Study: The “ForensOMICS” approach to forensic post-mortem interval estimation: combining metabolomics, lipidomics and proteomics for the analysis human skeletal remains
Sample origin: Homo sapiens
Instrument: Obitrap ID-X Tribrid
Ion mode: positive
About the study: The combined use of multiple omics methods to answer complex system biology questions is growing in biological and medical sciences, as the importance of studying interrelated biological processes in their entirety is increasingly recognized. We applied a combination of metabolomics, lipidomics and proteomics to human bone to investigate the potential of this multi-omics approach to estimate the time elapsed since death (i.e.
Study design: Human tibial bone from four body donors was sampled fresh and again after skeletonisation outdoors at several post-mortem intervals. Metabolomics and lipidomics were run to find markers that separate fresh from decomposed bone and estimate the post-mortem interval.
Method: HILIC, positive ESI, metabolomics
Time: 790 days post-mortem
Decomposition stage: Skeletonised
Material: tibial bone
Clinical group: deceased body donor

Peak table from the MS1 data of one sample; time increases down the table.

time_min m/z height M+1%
6.95 470.296 6.1e4 -
6.95 382.172 5.2e4 -
6.95 286.175 5.2e4 -
6.96 288.166 1.3e5 -
6.96 203.102 5.4e4 -
6.96 636.444 4.9e4 -
6.97 327.165 6.3e4 -
6.97 444.256 5.7e4 -
6.97 141.983 5.1e4 -
6.97 280.096 4.9e4 -
6.97 236.938 4.8e4 -
6.97 289.236 4.6e4 -
6.98 483.255 6.3e4 -
6.98 673.495 5.0e4 70
6.99 112.050 3.1e5 -
6.99 513.822 4.7e4 -
7.01 132.113 2.9e5 -
7.02 495.255 4.8e4 -
7.02 688.934 4.8e4 -
7.03 178.143 2.3e5 -
7.03 112.087 8.4e4 -
7.03 454.229 6.3e4 -
7.03 499.250 5.1e4 -
7.05 312.154 2.0e5 -
7.05 146.117 1.2e5 -
7.05 525.265 1.2e5 24
7.05 372.259 9.7e4 -
7.05 494.318 8.8e4 -
7.05 329.181 7.6e4 -
7.05 352.147 7.5e4 -
7.05 375.224 6.6e4 -
7.05 106.049 6.2e4 -
7.05 379.248 5.4e4 -
7.05 610.321 5.2e4 -
7.05 402.198 5.1e4 -
7.05 464.633 4.9e4 -
7.05 413.202 4.7e4 -
7.06 144.076 1.1e5 -
7.06 173.462 7.7e4 -
7.06 612.425 5.2e4 -
7.07 115.086 1.0e5 -
7.09 275.170 7.3e4 -
7.09 440.213 7.2e4 -
7.10 585.359 4.7e4 -
7.11 115.086 3.2e5 -
7.11 470.811 2.4e5 -
7.11 226.154 8.1e4 -
7.11 138.054 7.1e4 -
7.11 488.821 5.8e4 -
7.11 336.191 5.8e4 -
7.11 161.969 4.8e4 -
7.12 329.228 9.5e4 -
7.12 295.164 5.0e4 -
7.14 217.154 1.5e5 -
7.14 127.086 1.3e5 -
7.14 659.313 8.9e4 -
7.14 258.144 7.2e4 -
7.14 651.482 5.8e4 72
7.15 655.339 6.8e4 -
7.17 173.461 2.6e5 -
7.17 784.348 5.2e4 -
7.17 471.812 4.9e4 -
7.18 383.192 7.4e4 -
7.18 573.298 6.4e4 -
7.18 302.206 6.2e4 -
7.18 152.118 5.9e4 -
7.18 373.244 5.6e4 -
7.18 504.337 5.5e4 -
7.18 160.107 4.7e4 -
7.19 173.139 2.3e5 -
7.19 369.176 1.7e5 22
7.19 697.438 6.2e4 -
7.19 618.355 5.3e4 -
7.19 327.165 4.6e4 -
7.20 426.282 6.0e4 -
7.21 183.112 8.9e4 -
7.21 470.235 6.7e4 -
7.21 479.643 4.8e4 -
7.21 515.292 4.7e4 -
7.22 425.214 1.2e5 21
7.22 453.208 5.2e4 -
7.23 499.250 8.8e4 -
7.23 687.638 6.3e4 -
7.26 118.097 2.8e5 -
7.27 181.025 1.2e5 -
7.27 346.183 8.8e4 -
7.27 735.294 4.8e4 -
7.27 385.171 4.6e4 -
7.28 137.045 6.5e4 -
7.28 309.116 5.7e4 -
7.29 270.107 1.4e5 -
7.29 473.234 6.1e4 -
7.29 150.077 4.6e4 -
7.30 287.134 4.9e4 -
7.31 330.165 1.7e5 14
7.31 636.778 7.2e4 -
7.31 496.250 6.6e4 -
7.31 708.443 5.0e4 -
7.31 597.749 4.7e4 80
7.31 670.350 4.6e4 -
7.32 173.461 1.3e5 -
7.32 143.958 1.1e5 -
7.32 587.737 9.8e4 -
7.32 638.698 8.6e4 -
7.32 312.154 5.6e4 -
7.32 571.713 4.7e4 -
7.33 184.985 2.5e5 -
7.33 139.987 1.5e5 -
7.33 186.980 1.0e5 -
7.33 140.995 9.7e4 -
7.33 841.521 8.2e4 -
7.33 301.887 7.2e4 -
7.33 308.887 6.7e4 -
7.33 145.954 6.1e4 -
7.33 686.429 5.3e4 -
7.33 656.300 4.9e4 -
7.35 572.231 1.4e5 42
7.35 595.308 9.6e4 45
7.36 118.086 2.5e5 -
7.36 141.077 1.8e5 -
7.36 731.958 1.4e5 -
7.36 670.865 9.1e4 -
7.36 424.218 8.1e4 -
7.36 313.150 7.9e4 -
7.36 284.206 7.7e4 -
7.36 443.224 7.5e4 -
7.36 964.712 7.3e4 -
7.36 593.087 6.8e4 -
7.36 670.977 6.6e4 -
7.36 173.103 6.5e4 -
7.36 611.386 5.8e4 -
7.36 314.134 5.1e4 -
7.36 798.499 5.1e4 -
7.36 524.707 4.7e4 -
7.36 142.991 4.6e4 -
7.37 441.208 6.4e4 -
7.37 685.649 5.2e4 -
7.40 129.102 2.5e5 -
7.40 115.086 1.2e5 -
7.40 366.202 8.8e4 -
7.40 584.302 6.4e4 -
7.40 280.867 6.3e4 -
7.40 304.885 5.5e4 -
7.40 295.176 5.2e4 -
7.40 488.282 4.9e4 -
7.41 306.891 1.9e5 -
7.41 752.392 4.9e4 -
7.41 625.727 4.8e4 -
7.43 154.097 9.1e4 -
7.43 476.213 8.7e4 27
7.44 385.244 1.4e5 -
7.44 570.287 9.9e4 29
7.44 229.165 9.8e4 -
7.44 615.344 7.3e4 -
7.44 384.187 7.0e4 -
7.47 387.260 1.1e5 -
7.47 483.255 6.8e4 -
7.48 582.290 8.1e4 32
7.48 510.236 5.4e4 -
7.48 128.081 4.7e4 -
7.49 126.055 2.5e5 -
7.49 143.117 1.2e5 -
7.49 270.192 9.4e4 -
7.49 496.251 4.9e4 -
7.50 141.065 2.5e5 -
7.50 123.055 1.2e5 -
7.51 200.139 2.1e5 -
7.51 371.204 5.8e4 -
7.53 469.239 6.5e4 -
7.53 491.223 5.9e4 -
7.53 708.509 5.6e4 -
7.53 358.171 4.9e4 -
7.55 173.460 1.6e5 -
7.55 274.150 1.3e5 -
7.55 373.244 7.6e4 -
7.56 126.055 2.5e5 -
7.56 442.229 1.1e5 -
7.56 993.746 7.4e4 -
7.56 585.443 5.9e4 -
7.56 583.073 5.4e4 -
7.56 803.460 5.4e4 -
7.56 339.166 5.4e4 -
7.56 673.495 5.3e4 55
7.56 274.273 4.7e4 -
7.56 616.958 4.7e4 -
7.56 758.403 4.6e4 -
7.56 332.330 4.6e4 -
7.56 437.235 4.6e4 -
7.57 735.294 1.4e5 50
7.57 758.369 8.8e4 45
7.57 483.877 5.0e4 -
7.59 285.191 5.4e4 -
7.60 157.108 4.7e4 -
7.61 164.128 1.2e5 -
7.61 274.139 8.4e4 -
7.61 463.254 8.1e4 -
7.61 524.373 5.2e4 -
7.61 355.233 4.7e4 -
7.62 363.213 7.1e4 -
7.64 193.097 8.1e4 -
7.64 703.340 7.0e4 -
7.64 458.225 6.3e4 -
7.64 495.255 5.7e4 -
7.64 140.081 5.3e4 -
7.64 688.433 4.7e4 -
7.64 698.439 4.7e4 -
7.64 597.749 4.6e4 -
7.65 115.086 3.5e5 -
7.65 173.462 2.5e5 -
7.65 328.232 1.4e5 -
7.65 416.285 1.2e5 -
7.65 880.111 9.1e4 -
7.65 460.311 8.7e4 -
7.65 533.339 8.7e4 -
7.65 836.587 8.4e4 -
7.65 145.133 7.3e4 -
7.65 662.313 7.0e4 -
7.65 721.505 6.8e4 -
7.65 778.545 6.5e4 -
7.65 582.369 5.7e4 -
7.65 548.363 5.4e4 -
7.65 800.558 4.9e4 -
7.65 755.402 4.9e4 -
7.65 880.613 4.6e4 -
7.68 284.171 1.5e5 -
7.68 336.191 7.2e4 -
7.68 248.149 6.6e4 -
7.68 541.272 6.2e4 -
7.69 498.219 7.5e4 -
7.69 268.103 5.2e4 -
7.69 526.261 4.6e4 -
7.70 256.176 2.9e5 11
7.70 367.161 2.2e5 21
7.70 442.240 1.7e5 17
7.70 296.123 1.2e5 -
7.70 295.139 7.1e4 -
7.70 393.209 5.8e4 -
7.70 329.229 4.6e4 -
7.71 290.085 5.8e4 -
7.72 315.213 8.7e4 -
7.72 173.459 6.7e4 -
7.73 595.307 3.6e5 31
7.73 173.462 2.0e5 -
7.73 599.378 1.1e5 27
7.73 603.161 9.2e4 31
7.73 594.213 7.9e4 46
7.73 567.694 6.0e4 -
7.73 563.736 5.9e4 -
7.73 475.218 5.6e4 -
7.73 626.062 5.4e4 -
7.73 349.183 5.2e4 -
7.73 629.469 4.8e4 -
7.73 412.266 4.7e4 -
7.74 118.086 3.4e5 -
7.74 210.123 1.3e5 -
7.74 328.161 8.9e4 -
7.74 592.752 8.5e4 -
7.74 822.572 6.6e4 -
7.74 638.324 6.0e4 -
7.74 273.191 5.5e4 -
7.74 578.412 4.8e4 -
7.75 297.191 3.0e5 -
7.75 540.276 7.4e4 -
7.75 382.245 6.5e4 -
7.76 444.281 9.5e4 -
7.79 660.298 6.5e4 47
7.80 131.117 1.2e5 -
7.80 552.685 9.3e4 -
7.80 285.191 7.5e4 -
7.80 240.180 6.5e4 -
7.80 524.373 5.8e4 -
7.80 370.245 5.8e4 -
7.80 506.391 5.4e4 -
7.80 441.197 4.6e4 -
7.83 430.265 1.0e5 -
7.84 288.191 1.6e5 19
7.84 558.287 5.2e4 -
7.84 425.214 4.7e4 -
7.85 611.313 7.7e4 38
7.85 630.319 4.7e4 -
7.86 345.187 6.4e4 -
7.87 383.192 7.7e4 -
7.88 230.160 9.7e4 -
7.88 258.180 7.5e4 -
7.88 358.208 5.7e4 -
7.88 443.224 5.4e4 -
7.88 527.317 5.1e4 -
7.89 313.150 2.6e5 17
7.89 240.133 1.3e5 -
7.89 194.117 1.2e5 -
7.89 300.155 1.0e5 -
7.89 335.132 5.1e4 -
7.90 126.054 2.1e5 -
7.90 484.239 9.8e4 35
7.90 296.123 6.6e4 -
7.90 343.005 5.0e4 -
7.91 200.139 8.2e4 -
7.91 709.884 4.8e4 76
7.92 713.065 2.1e5 12
7.92 336.052 9.5e4 -
7.92 446.053 8.7e4 -
7.92 717.059 8.1e4 -
7.92 391.053 6.4e4 -
7.92 147.076 6.2e4 -
7.92 554.057 5.9e4 34
7.92 499.056 5.7e4 -
7.93 338.049 1.9e5 -
7.93 285.046 1.7e5 -
7.93 711.068 1.6e5 -
7.93 283.049 1.0e5 -
7.93 709.071 7.9e4 -
7.93 444.056 7.2e4 -
7.93 393.050 6.6e4 -
7.93 177.043 5.5e4 -
7.93 552.059 5.4e4 -
7.94 287.043 1.0e5 -
7.94 342.044 7.1e4 -
7.95 340.047 1.6e5 -
7.95 179.040 5.7e4 -
7.95 287.134 5.6e4 -
7.95 448.050 5.3e4 -
7.97 150.112 2.7e5 8
7.97 237.123 7.0e4 -
7.97 142.097 4.9e4 -
7.97 555.276 4.6e4 -
7.98 372.259 8.5e4 -
7.98 460.311 5.6e4 -
7.98 285.191 4.6e4 -
7.99 157.108 1.2e5 -
8.00 228.170 7.0e4 -
8.00 111.091 7.3e4 -
8.00 721.505 5.3e4 -
8.01 229.154 1.3e5 -
8.01 399.198 5.2e4 -
8.01 263.138 4.8e4 -
8.02 129.102 7.0e4 -
8.02 200.139 5.1e4 -
8.04 727.373 4.6e4 -
8.05 140.081 9.9e4 -
8.05 123.055 9.2e4 -
8.05 570.287 5.9e4 -
8.05 306.891 5.8e4 -
8.05 589.260 4.8e4 -
8.06 247.110 4.8e4 -
8.07 696.366 7.9e4 -
8.07 468.281 7.4e4 -
8.07 533.234 5.2e4 -
8.08 387.187 9.7e4 -
8.09 271.176 7.1e4 -
8.09 410.203 7.0e4 -
8.10 330.213 7.6e4 -
8.10 529.261 6.1e4 -
8.11 258.899 8.7e4 -
8.11 112.895 8.0e4 -
8.11 309.132 5.2e4 -
8.11 242.925 4.6e4 -
8.12 132.101 3.4e5 7
8.12 166.086 3.2e5 14
8.12 409.183 1.9e5 -
8.12 120.080 1.8e5 -
8.12 453.209 1.5e5 18
8.12 365.157 1.5e5 -
8.12 384.188 1.3e5 -
8.12 585.287 1.0e5 32
8.12 262.187 9.6e4 -
8.12 680.409 7.6e4 -
8.12 691.958 7.5e4 57
8.12 724.436 6.1e4 67
8.12 735.984 5.5e4 100
8.12 603.905 5.3e4 103
8.12 422.143 5.1e4 -
8.12 658.397 4.8e4 90
8.13 146.105 1.2e5 -
8.13 541.261 1.1e5 22
8.13 321.130 9.8e4 -
8.13 277.104 6.9e4 -
8.13 233.078 5.7e4 -
8.13 629.313 5.2e4 -
8.13 702.423 4.7e4 91
8.13 673.339 4.7e4 -
8.13 636.383 4.6e4 -
8.14 274.873 2.2e5 -
8.14 122.924 2.2e5 -
8.14 313.852 1.5e5 -
8.14 290.846 1.4e5 -
8.14 206.885 1.4e5 -
8.14 264.844 9.6e4 -
8.14 190.911 7.8e4 -
8.14 426.821 7.2e4 -
8.14 510.782 5.5e4 -
8.14 442.795 5.0e4 -
8.16 145.111 1.7e5 -
8.16 497.235 1.4e5 -
8.16 230.149 7.7e4 -
8.16 268.105 7.0e4 -
8.16 625.919 6.3e4 -
8.16 827.356 5.5e4 48
8.16 669.945 5.5e4 -
8.16 768.461 5.1e4 -
8.16 126.066 5.1e4 -
